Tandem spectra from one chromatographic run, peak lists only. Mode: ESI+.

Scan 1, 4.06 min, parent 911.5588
794.434 <3>
794.383 <4>
793.530 <4>
793.488 <9>
792.506 <7>
791.504 <26>
791.416 <4>
790.509 <44>
653.904 <5>
653.848 <3>
653.381 <6>
652.376 <3>
517.303 <5>
516.302 <26>
514.280 <5>
500.302 <7>
499.306 <6>
498.293 <26>
496.298 <3>
483.299 <3>
482.279 <11>
481.285 <39>
480.282 <100>
478.241 <3>
463.261 <3>
462.269 <19>
399.224 <4>
398.193 <3>
393.214 <3>
361.227 <3>
284.186 <3>
276.211 <6>
275.210 <49>
233.864 <3>
201.098 <3>
173.092 <3>

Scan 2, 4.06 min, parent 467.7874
463.270 <6>
462.274 <12>
420.276 <17>
419.264 <100>
418.248 <18>
401.259 <7>
355.254 <7>
338.257 <11>
337.250 <17>
319.238 <7>
291.168 <15>
290.143 <7>
256.130 <8>
241.199 <8>
229.159 <7>
223.148 <5>
219.080 <9>
213.040 <6>
211.151 <7>
209.129 <6>
199.145 <5>
195.083 <5>
186.132 <9>
185.130 <8>
178.112 <5>
175.117 <10>
173.134 <9>
171.109 <10>
159.118 <13>
157.135 <6>
141.017 <6>
129.104 <14>
129.065 <6>
126.023 <41>
114.104 <5>
106.051 <8>

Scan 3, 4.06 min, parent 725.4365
723.444 <7>
540.299 <7>
498.289 <19>
482.289 <6>
481.278 <35>
480.281 <100>
467.272 <6>
466.232 <6>
463.269 <12>
463.212 <5>
462.266 <31>
451.250 <5>
423.238 <13>
422.242 <16>
421.281 <6>
420.271 <12>
419.263 <88>
418.236 <16>
417.282 <14>
417.252 <17>
416.273 <7>
416.231 <5>
414.238 <7>
413.225 <26>
412.221 <8>
412.190 <9>
411.251 <10>
373.288 <6>
355.262 <6>
337.253 <6>
275.203 <6>
229.151 <6>
213.131 <5>
135.103 <6>
126.022 <10>
116.064 <5>

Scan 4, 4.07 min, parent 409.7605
373.285 <3>
356.274 <3>
355.261 <5>
338.258 <3>
337.252 <5>
327.273 <2>
323.172 <2>
319.257 <3>
319.232 <3>
316.162 <4>
314.140 <4>
309.257 <2>
305.225 <3>
304.219 <17>
303.216 <100>
303.140 <4>
286.191 <4>
279.145 <3>
229.119 <3>
213.167 <3>
199.153 <4>
185.131 <4>
176.125 <6>
175.121 <22>
170.060 <4>
159.118 <5>
156.081 <3>
149.135 <2>
147.118 <6>
129.103 <10>
127.029 <3>
126.023 <9>
125.076 <2>
110.071 <2>
108.012 <3>
84.081 <5>

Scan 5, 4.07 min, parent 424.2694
374.248 <7>
355.264 <9>
337.252 <34>
333.232 <19>
332.230 <100>
326.172 <6>
315.222 <9>
314.216 <9>
309.259 <6>
258.192 <7>
253.199 <6>
244.100 <9>
234.220 <6>
228.143 <6>
226.157 <7>
216.096 <6>
213.162 <8>
210.136 <6>
208.066 <11>
204.137 <26>
202.163 <6>
197.100 <6>
187.146 <14>
186.124 <10>
185.168 <9>
177.127 <6>
171.109 <6>
159.116 <8>
147.114 <16>
136.078 <6>
135.118 <7>
130.090 <19>
129.104 <27>
126.023 <38>
110.070 <9>
84.080 <14>

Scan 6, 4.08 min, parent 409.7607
355.261 <7>
337.257 <7>
319.247 <4>
305.223 <3>
304.219 <16>
303.216 <100>
288.132 <3>
286.187 <8>
252.137 <4>
250.167 <3>
227.184 <2>
223.154 <3>
212.105 <2>
211.150 <2>
208.067 <3>
201.124 <2>
199.153 <2>
197.136 <2>
177.123 <4>
175.150 <3>
175.120 <27>
163.115 <3>
161.131 <2>
159.119 <7>
159.091 <3>
157.108 <3>
149.134 <3>
147.117 <3>
147.079 <2>
130.105 <3>
129.104 <6>
126.025 <27>
86.100 <3>
84.082 <4>

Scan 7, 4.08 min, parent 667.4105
499.295 <3>
498.292 <7>
482.285 <7>
481.288 <11>
480.279 <42>
480.224 <3>
463.269 <3>
462.271 <17>
450.276 <3>
355.271 <4>
337.252 <4>
304.219 <15>
303.216 <100>
126.024 <9>

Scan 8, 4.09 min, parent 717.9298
716.382 <7>
500.300 <4>
499.293 <5>
498.288 <15>
482.277 <18>
481.285 <30>
481.229 <4>
480.284 <100>
463.271 <14>
462.272 <47>
460.687 <5>
460.285 <8>
459.741 <4>
457.261 <4>
413.231 <4>
411.254 <4>
409.230 <5>
407.253 <6>
406.259 <8>
405.254 <26>
404.256 <80>
403.272 <12>
399.212 <13>
398.219 <21>
398.185 <6>
397.261 <5>
386.248 <6>
386.217 <5>
355.274 <5>
332.234 <5>
303.211 <6>
227.178 <4>
206.096 <4>
185.129 <4>
161.133 <4>
126.022 <22>

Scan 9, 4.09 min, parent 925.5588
925.557 <5>
923.040 <6>
922.019 <26>
921.962 <4>
820.523 <8>
819.519 <25>
818.515 <49>
707.374 <5>
667.891 <8>
667.414 <7>
665.871 <6>
539.314 <5>
517.305 <8>
516.299 <11>
499.295 <14>
498.297 <22>
496.269 <4>
483.288 <5>
482.274 <5>
481.290 <37>
480.282 <100>
462.270 <9>
414.221 <6>
409.226 <8>
409.192 <5>
408.275 <6>
407.271 <12>
407.221 <6>
359.137 <4>
312.171 <5>
304.222 <11>
303.220 <47>
302.211 <13>
294.185 <5>
275.206 <5>
171.119 <5>

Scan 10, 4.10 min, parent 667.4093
498.295 <7>
482.283 <2>
481.287 <10>
480.282 <32>
463.273 <5>
462.273 <15>
355.267 <5>
338.258 <2>
337.255 <4>
304.220 <14>
303.216 <100>
126.024 <5>

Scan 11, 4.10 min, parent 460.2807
405.255 <15>
404.257 <100>
403.275 <17>
398.218 <11>
386.243 <9>
373.276 <7>
356.267 <7>
355.267 <16>
338.251 <7>
337.255 <26>
319.243 <15>
314.142 <9>
276.159 <24>
258.147 <12>
257.201 <7>
240.135 <8>
229.160 <7>
227.180 <5>
213.172 <8>
211.146 <5>
209.131 <6>
208.065 <13>
201.126 <9>
200.144 <6>
199.151 <11>
191.145 <5>
178.062 <6>
175.119 <6>
173.130 <5>
161.135 <7>
159.117 <14>
147.112 <6>
130.085 <6>
129.105 <23>
127.026 <5>
126.023 <43>

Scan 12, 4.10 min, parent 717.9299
716.391 <6>
499.299 <9>
498.293 <20>
483.288 <4>
482.286 <9>
481.293 <27>
481.203 <3>
480.283 <81>
463.271 <7>
462.273 <36>
459.257 <3>
458.754 <4>
458.255 <5>
456.247 <5>
413.221 <6>
411.243 <8>
409.229 <4>
407.261 <5>
406.252 <8>
405.260 <24>
404.255 <100>
403.268 <12>
400.285 <4>
399.228 <7>
398.212 <19>
397.263 <5>
355.266 <6>
337.257 <8>
304.216 <5>
303.218 <8>
229.161 <4>
200.116 <5>
187.150 <4>
186.083 <3>
161.131 <5>
126.024 <13>

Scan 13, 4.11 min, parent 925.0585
923.028 <11>
922.021 <33>
820.523 <8>
820.487 <5>
819.518 <18>
818.516 <53>
818.432 <6>
816.540 <4>
791.494 <4>
717.409 <5>
668.415 <5>
667.909 <8>
667.403 <9>
666.887 <8>
664.368 <6>
538.267 <7>
518.294 <4>
516.299 <17>
514.299 <6>
499.287 <9>
498.291 <34>
496.264 <5>
482.283 <10>
481.286 <21>
480.285 <100>
464.263 <4>
463.277 <7>
462.273 <16>
408.272 <8>
408.234 <6>
407.266 <15>
405.185 <5>
304.220 <10>
303.216 <52>
302.212 <8>
126.021 <7>

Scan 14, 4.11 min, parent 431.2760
357.180 <7>
355.255 <9>
347.250 <27>
346.244 <100>
346.192 <9>
341.208 <9>
337.255 <20>
328.238 <11>
319.245 <8>
275.203 <8>
242.158 <8>
229.154 <9>
218.151 <14>
217.089 <8>
213.103 <10>
203.126 <9>
200.138 <18>
199.145 <13>
195.112 <8>
191.143 <9>
186.104 <9>
185.160 <9>
185.129 <8>
185.089 <8>
175.119 <16>
161.133 <8>
159.099 <16>
157.133 <11>
147.114 <33>
143.120 <9>
130.109 <9>
130.086 <14>
129.104 <45>
126.022 <28>
120.081 <16>
110.075 <17>

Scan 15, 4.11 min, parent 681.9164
607.336 <6>
567.351 <9>
499.297 <6>
498.292 <27>
482.281 <5>
481.279 <35>
480.289 <63>
464.287 <5>
463.283 <12>
462.270 <37>
430.167 <6>
422.231 <6>
411.254 <7>
401.169 <5>
374.225 <7>
355.259 <12>
354.178 <6>
341.200 <10>
337.257 <12>
337.075 <6>
334.238 <12>
333.237 <24>
332.233 <100>
331.224 <42>
316.159 <6>
314.189 <5>
303.211 <11>
302.151 <6>
300.127 <6>
275.208 <6>
241.098 <6>
187.098 <6>
166.111 <13>
126.025 <16>
126.006 <8>
120.079 <6>

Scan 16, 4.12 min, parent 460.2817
405.257 <27>
404.257 <100>
403.270 <17>
400.264 <6>
387.234 <8>
386.242 <7>
355.269 <14>
338.258 <11>
337.253 <24>
319.244 <9>
300.128 <6>
276.161 <30>
260.203 <6>
258.148 <17>
257.199 <6>
241.137 <5>
240.138 <19>
213.167 <7>
208.066 <8>
199.182 <6>
199.148 <8>
195.088 <7>
185.132 <5>
177.128 <5>
175.150 <10>
175.116 <8>
171.116 <5>
161.135 <8>
159.116 <7>
147.115 <22>
145.103 <7>
130.090 <10>
129.104 <29>
126.024 <54>
86.098 <7>
84.080 <7>

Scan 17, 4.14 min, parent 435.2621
431.278 <15>
414.256 <9>
360.236 <39>
355.270 <10>
355.214 <25>
340.190 <17>
337.248 <14>
319.245 <19>
318.176 <17>
316.131 <9>
302.155 <11>
301.164 <18>
300.151 <9>
283.144 <9>
232.138 <12>
227.103 <47>
213.161 <18>
209.105 <14>
204.130 <20>
204.110 <12>
201.124 <9>
199.110 <16>
195.082 <9>
188.067 <10>
185.166 <100>
183.114 <12>
181.111 <9>
175.121 <9>
173.130 <9>
161.134 <12>
147.115 <27>
129.106 <24>
126.022 <12>
120.084 <9>
116.072 <17>
86.097 <17>

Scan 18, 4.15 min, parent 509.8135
505.320 <8>
504.322 <19>
503.323 <100>
502.343 <27>
501.310 <16>
499.273 <8>
496.281 <8>
481.290 <11>
480.283 <40>
478.269 <20>
463.279 <15>
462.268 <13>
460.256 <11>
375.232 <14>
355.272 <26>
353.256 <10>
338.254 <10>
337.251 <15>
335.245 <19>
319.238 <9>
279.136 <9>
261.150 <9>
252.166 <37>
229.142 <8>
211.147 <12>
208.065 <9>
205.095 <9>
201.105 <8>
173.090 <8>
171.117 <13>
169.098 <10>
157.134 <14>
147.115 <27>
129.100 <32>
126.022 <51>
86.094 <8>

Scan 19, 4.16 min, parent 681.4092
516.301 <7>
507.219 <8>
506.328 <7>
499.264 <6>
498.289 <24>
497.281 <12>
496.279 <25>
481.286 <39>
480.285 <93>
478.265 <7>
463.273 <16>
462.266 <46>
424.742 <12>
424.275 <7>
423.753 <12>
422.751 <20>
420.706 <6>
414.745 <7>
406.237 <7>
405.730 <7>
355.264 <7>
337.252 <15>
335.238 <10>
334.145 <10>
333.232 <12>
332.227 <35>
331.222 <100>
300.130 <9>
217.116 <7>
209.071 <9>
166.111 <48>
161.130 <8>
147.081 <10>
127.091 <8>
126.021 <10>
86.098 <6>

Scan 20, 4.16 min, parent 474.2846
462.267 <36>
460.259 <10>
433.265 <17>
432.262 <100>
431.298 <30>
431.274 <23>
430.296 <26>
429.286 <57>
426.221 <10>
338.264 <10>
337.255 <17>
335.238 <11>
317.223 <10>
304.161 <22>
303.183 <9>
301.190 <15>
291.216 <10>
243.140 <14>
242.148 <13>
241.122 <12>
240.137 <11>
229.159 <12>
229.126 <16>
224.104 <11>
215.144 <12>
208.116 <13>
199.144 <10>
191.145 <10>
185.162 <10>
175.120 <12>
161.134 <17>
159.090 <12>
147.113 <9>
129.103 <30>
126.022 <47>
110.070 <11>

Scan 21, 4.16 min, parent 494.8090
480.281 <50>
479.268 <12>
478.264 <31>
476.305 <12>
475.296 <24>
474.314 <25>
473.312 <76>
472.322 <20>
471.313 <13>
463.276 <14>
462.274 <46>
460.258 <31>
371.257 <10>
356.266 <14>
355.264 <31>
354.248 <10>
353.249 <36>
345.220 <9>
338.255 <13>
337.253 <41>
336.231 <10>
335.240 <32>
319.246 <25>
317.231 <11>
244.166 <65>
237.152 <12>
227.145 <15>
215.139 <17>
208.070 <11>
185.130 <10>
175.115 <10>
173.129 <10>
157.098 <10>
129.103 <15>
126.022 <100>
120.081 <15>

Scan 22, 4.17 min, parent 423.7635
369.183 <2>
335.241 <4>
332.232 <4>
331.229 <2>
314.199 <6>
273.181 <2>
272.173 <7>
255.150 <4>
240.134 <3>
229.149 <2>
229.117 <3>
228.135 <3>
215.143 <4>
201.124 <3>
195.114 <3>
195.094 <3>
185.105 <5>
175.120 <19>
173.128 <3>
170.117 <2>
166.115 <100>
157.112 <3>
130.046 <3>
129.103 <7>
126.026 <3>
116.070 <3>
110.071 <3>
100.079 <3>
86.094 <2>

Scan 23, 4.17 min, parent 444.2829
375.280 <10>
374.256 <58>
373.271 <21>
372.264 <100>
371.263 <8>
355.262 <14>
354.257 <10>
353.245 <8>
338.254 <7>
337.254 <14>
335.235 <16>
319.246 <13>
267.169 <11>
250.145 <12>
244.167 <30>
228.132 <7>
227.157 <7>
227.103 <7>
226.158 <18>
215.142 <8>
209.125 <8>
208.066 <16>
187.147 <7>
178.059 <14>
177.057 <64>
175.150 <8>
161.133 <13>
159.120 <10>
147.115 <8>
145.029 <14>
130.086 <10>
129.102 <25>
127.087 <7>
126.023 <60>
110.071 <7>
84.079 <7>

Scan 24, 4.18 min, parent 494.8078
480.281 <36>
479.274 <7>
478.269 <23>
475.328 <18>
474.313 <12>
473.311 <43>
472.331 <8>
471.313 <8>
468.292 <8>
463.271 <7>
462.272 <27>
461.263 <13>
460.253 <20>
371.262 <18>
355.271 <12>
353.254 <31>
337.256 <23>
336.238 <11>
335.240 <41>
317.229 <15>
307.249 <7>
272.173 <9>
244.165 <37>
238.154 <9>
215.142 <11>
208.064 <18>
197.130 <9>
189.126 <9>
187.149 <8>
175.123 <7>
173.135 <7>
159.118 <8>
147.113 <8>
129.104 <20>
126.023 <100>
120.080 <15>

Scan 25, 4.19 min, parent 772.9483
533.303 <6>
532.311 <5>
518.305 <6>
517.804 <4>
517.311 <20>
516.308 <13>
515.801 <5>
515.300 <12>
514.290 <21>
513.809 <4>
504.322 <5>
503.314 <9>
501.326 <6>
500.326 <4>
499.295 <12>
498.286 <28>
497.277 <28>
496.277 <89>
496.176 <4>
482.285 <5>
481.283 <22>
480.280 <100>
479.267 <14>
478.266 <51>
473.317 <4>
463.262 <7>
462.269 <24>
461.256 <6>
460.259 <21>
359.272 <5>
353.257 <7>
337.262 <5>
335.238 <5>
257.125 <4>
203.100 <6>
126.024 <11>

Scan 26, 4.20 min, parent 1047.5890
1045.596 <3>
576.254 <3>
538.291 <3>
537.313 <4>
537.268 <3>
536.271 <9>
535.830 <3>
534.322 <6>
533.303 <23>
532.298 <64>
531.349 <4>
531.310 <5>
530.288 <4>
529.345 <4>
523.270 <3>
517.322 <3>
517.294 <3>
516.291 <11>
515.289 <20>
514.286 <76>
512.257 <3>
499.284 <5>
498.287 <15>
497.278 <28>
496.278 <82>
496.211 <4>
481.276 <4>
480.277 <23>
479.270 <27>
478.264 <100>
464.275 <3>
463.269 <3>
462.271 <10>
461.260 <4>
460.252 <9>
203.190 <3>

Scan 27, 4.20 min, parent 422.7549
331.224 <11>
315.168 <5>
314.199 <6>
286.147 <5>
276.158 <4>
272.171 <11>
268.135 <5>
258.168 <4>
244.170 <7>
228.130 <4>
216.147 <4>
212.142 <5>
204.136 <8>
201.124 <11>
197.129 <5>
189.093 <5>
188.148 <4>
187.108 <5>
183.151 <5>
183.110 <9>
176.114 <4>
175.119 <34>
173.131 <9>
167.097 <4>
166.114 <100>
159.083 <8>
158.093 <5>
147.115 <8>
143.123 <6>
143.089 <6>
141.101 <4>
130.085 <5>
129.105 <15>
120.077 <5>
112.087 <5>
110.072 <8>

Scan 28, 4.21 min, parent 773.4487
526.299 <5>
522.295 <4>
520.304 <7>
518.772 <4>
518.322 <9>
518.258 <5>
517.330 <20>
516.310 <8>
515.818 <4>
515.359 <4>
515.297 <6>
514.283 <15>
512.250 <5>
511.245 <4>
506.299 <4>
499.286 <5>
498.286 <19>
497.284 <33>
496.274 <100>
482.282 <4>
481.284 <9>
480.277 <35>
479.269 <17>
478.265 <32>
465.279 <4>
463.274 <15>
462.264 <21>
460.242 <5>
371.270 <6>
353.252 <7>
337.254 <4>
335.237 <7>
260.199 <4>
259.159 <11>
129.101 <4>
126.020 <5>

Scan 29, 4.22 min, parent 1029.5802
532.306 <2>
516.299 <7>
515.292 <10>
514.286 <31>
500.295 <3>
499.290 <6>
498.287 <19>
497.279 <26>
496.277 <100>
481.285 <4>
480.280 <19>
479.269 <11>
478.266 <33>
464.283 <5>
463.274 <3>
462.270 <15>
461.261 <4>
460.256 <16>
337.253 <2>
335.241 <3>
126.022 <2>

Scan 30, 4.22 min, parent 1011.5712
516.302 <4>
515.299 <7>
514.296 <24>
501.309 <2>
500.319 <4>
499.300 <8>
498.295 <30>
497.287 <25>
496.284 <100>
482.304 <9>
481.294 <5>
480.286 <24>
479.277 <8>
478.273 <39>
466.296 <4>
465.297 <13>
464.293 <48>
463.286 <3>
462.278 <16>
461.269 <4>
460.260 <21>
335.236 <3>
126.020 <3>

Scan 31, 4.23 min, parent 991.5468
516.307 <3>
500.307 <5>
498.287 <29>
497.285 <15>
496.277 <100>
494.265 <10>
493.291 <8>
486.280 <4>
482.297 <10>
482.262 <3>
481.295 <6>
480.279 <28>
479.265 <5>
478.267 <37>
478.200 <4>
477.275 <4>
466.290 <4>
465.290 <16>
464.286 <62>
463.277 <8>
462.267 <13>
461.267 <7>
460.257 <13>
459.328 <4>
455.249 <5>
451.261 <3>
451.227 <3>
450.278 <4>
448.250 <4>
445.317 <5>
339.268 <3>
337.251 <10>
335.238 <8>
314.137 <3>
264.093 <3>
126.025 <10>

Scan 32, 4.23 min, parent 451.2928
406.256 <13>
403.288 <8>
402.279 <11>
400.271 <8>
389.291 <11>
388.292 <100>
387.284 <13>
385.245 <11>
383.242 <8>
370.286 <8>
339.275 <13>
338.259 <15>
337.252 <32>
326.250 <12>
319.243 <22>
260.208 <13>
242.183 <15>
237.136 <9>
229.165 <12>
227.143 <18>
224.183 <8>
213.175 <11>
211.155 <11>
209.136 <16>
208.062 <12>
189.159 <14>
189.128 <9>
183.153 <10>
175.120 <12>
171.120 <11>
149.133 <9>
147.113 <20>
129.107 <15>
126.023 <21>
120.084 <19>
110.072 <14>

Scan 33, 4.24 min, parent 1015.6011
1015.605 <3>
518.302 <2>
517.307 <7>
516.302 <29>
500.294 <5>
499.296 <16>
498.292 <63>
497.277 <2>
496.274 <5>
482.287 <7>
481.284 <22>
480.280 <71>
478.266 <3>
465.289 <4>
464.280 <17>
463.273 <35>
462.271 <100>
460.251 <2>
338.257 <2>
337.254 <8>

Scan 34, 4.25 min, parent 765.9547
518.304 <5>
517.304 <15>
516.298 <41>
509.334 <2>
505.286 <2>
503.299 <3>
501.314 <4>
500.288 <10>
499.301 <20>
498.288 <74>
496.269 <4>
483.289 <3>
482.290 <7>
481.283 <20>
480.278 <83>
480.210 <4>
478.255 <3>
466.267 <2>
465.280 <5>
464.275 <23>
463.267 <38>
462.270 <100>
338.263 <6>
337.251 <14>

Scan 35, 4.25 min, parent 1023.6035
1021.567 <5>
1019.532 <4>
1018.629 <8>
1018.469 <5>
1017.629 <13>
1017.570 <13>
1016.625 <16>
1016.514 <4>
1015.607 <39>
1013.589 <6>
773.444 <4>
519.285 <4>
518.303 <10>
517.313 <27>
516.304 <100>
504.318 <5>
502.297 <4>
501.278 <9>
500.308 <12>
499.293 <18>
498.296 <89>
497.299 <4>
496.280 <12>
494.309 <4>
493.291 <11>
485.284 <4>
483.280 <5>
482.293 <17>
481.290 <15>
480.286 <47>
466.300 <4>
464.300 <4>
463.276 <22>
462.277 <33>
438.243 <4>
337.271 <6>

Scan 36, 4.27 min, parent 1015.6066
1015.608 <3>
1003.047 <3>
669.760 <3>
517.315 <8>
517.251 <4>
516.385 <4>
516.294 <20>
516.238 <6>
516.197 <3>
500.315 <5>
499.292 <11>
499.193 <5>
499.153 <4>
498.334 <16>
498.291 <32>
498.240 <9>
498.183 <5>
487.364 <4>
487.325 <5>
482.290 <6>
482.227 <4>
481.324 <6>
481.277 <22>
480.335 <13>
480.278 <45>
480.217 <11>
480.147 <6>
474.280 <3>
464.276 <6>
463.279 <16>
462.272 <100>
462.215 <16>
462.138 <5>
460.227 <3>
366.178 <3>
337.255 <18>

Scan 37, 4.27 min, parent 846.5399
758.899 <5>
757.429 <5>
751.434 <5>
664.419 <7>
663.460 <13>
663.399 <10>
662.467 <26>
661.467 <62>
661.361 <6>
656.457 <4>
591.337 <5>
586.742 <6>
583.861 <5>
517.302 <15>
517.242 <6>
516.306 <22>
500.281 <14>
499.296 <10>
498.295 <55>
498.243 <5>
485.340 <5>
482.303 <5>
481.285 <13>
480.279 <63>
480.192 <4>
464.275 <8>
464.235 <9>
463.276 <43>
462.274 <100>
462.222 <8>
462.176 <6>
346.228 <5>
337.262 <5>
333.189 <10>
213.165 <5>
146.169 <84>

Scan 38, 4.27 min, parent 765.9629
637.843 <3>
635.331 <5>
517.295 <7>
516.302 <17>
511.302 <3>
509.267 <4>
508.769 <4>
508.289 <6>
506.339 <3>
504.339 <3>
503.324 <5>
502.320 <5>
501.388 <6>
499.291 <13>
498.295 <31>
498.253 <7>
497.287 <4>
496.287 <5>
483.269 <4>
481.285 <12>
480.278 <34>
465.306 <3>
464.268 <17>
463.269 <17>
462.270 <100>
406.210 <3>
361.109 <4>
338.255 <5>
337.254 <13>
319.242 <7>
258.146 <4>
241.196 <3>
241.171 <3>
228.150 <3>
203.099 <3>
126.017 <5>

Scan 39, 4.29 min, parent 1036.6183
1034.601 <36>
1033.601 <84>
1032.602 <100>
1032.474 <3>
1031.597 <30>
1031.460 <3>
1016.584 <3>
1015.579 <5>
1014.588 <6>
1013.597 <2>
519.297 <7>
518.303 <28>
517.305 <59>
516.301 <81>
501.291 <7>
500.293 <26>
499.296 <67>
498.292 <87>
483.289 <3>
482.284 <17>
481.284 <41>
480.281 <61>
465.276 <3>
464.272 <11>
463.274 <29>
462.268 <49>
337.250 <4>

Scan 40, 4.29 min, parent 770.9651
518.316 <2>
517.305 <7>
516.303 <28>
500.297 <3>
499.296 <13>
498.290 <59>
482.282 <4>
481.283 <17>
480.282 <61>
464.271 <5>
463.273 <24>
462.270 <100>
337.256 <9>

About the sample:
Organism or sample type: Mus musculus
Acquired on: maXis
Material: jejunum
Treatment: gavage of Tyrosocholic acid
Extract: methanol-water (7:3)
Method: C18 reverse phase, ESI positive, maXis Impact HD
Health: healthy
Background: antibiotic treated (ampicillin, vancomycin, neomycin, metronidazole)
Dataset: Antibiotic Mice All Tissue
Keywords: Antibiotics, Bile Acids, Mice tissue
